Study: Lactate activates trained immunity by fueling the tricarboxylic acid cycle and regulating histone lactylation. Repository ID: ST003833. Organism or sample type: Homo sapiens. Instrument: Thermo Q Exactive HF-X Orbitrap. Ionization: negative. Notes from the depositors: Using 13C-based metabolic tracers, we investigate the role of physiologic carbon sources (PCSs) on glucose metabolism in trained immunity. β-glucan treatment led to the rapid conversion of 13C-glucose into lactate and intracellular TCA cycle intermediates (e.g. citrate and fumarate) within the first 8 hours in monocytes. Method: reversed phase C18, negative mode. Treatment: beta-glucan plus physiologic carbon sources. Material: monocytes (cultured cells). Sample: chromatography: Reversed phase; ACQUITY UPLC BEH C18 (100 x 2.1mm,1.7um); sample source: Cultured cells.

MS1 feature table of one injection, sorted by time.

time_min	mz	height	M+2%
7.20	387.193	9.1e3	-
7.20	158.979	6.9e4	-
7.20	445.247	9.7e3	-
7.21	249.150	2.7e4	-
7.22	256.192	1.3e4	-
7.22	82.310	7.7e3	-
7.22	392.230	1.9e4	-
7.22	328.222	1.2e4	-
7.22	200.990	1.2e4	-
7.22	336.128	1.1e4	-
7.23	208.922	1.2e4	-
7.24	108.997	6.1e4	-
7.24	206.155	1.2e4	-
7.24	140.986	1.0e4	-
7.25	187.135	1.2e5	-
7.25	320.043	6.0e4	8
7.26	146.966	1.1e5	-
7.26	394.892	1.3e4	-
7.26	97.012	8.1e3	-
7.26	324.915	8.1e3	-
7.26	102.957	1.0e5	-
7.26	190.956	3.3e4	-
7.26	278.144	1.3e4	-
7.28	381.185	1.1e4	-
7.28	143.916	1.0e4	-
7.29	383.245	1.5e5	-
7.29	391.213	9.5e4	-
7.29	427.190	2.3e4	-
7.29	389.198	2.1e4	-
7.29	451.232	1.4e4	-
7.30	353.234	9.0e4	-
7.30	325.203	2.3e4	-
7.30	225.114	9.0e3	-
7.30	213.056	8.7e3	-
7.31	84.991	2.6e4	-
7.31	185.119	1.9e4	-
7.31	309.208	1.7e4	-
7.31	265.145	8.5e3	-
7.31	355.250	7.5e3	-
7.33	257.176	4.8e4	-
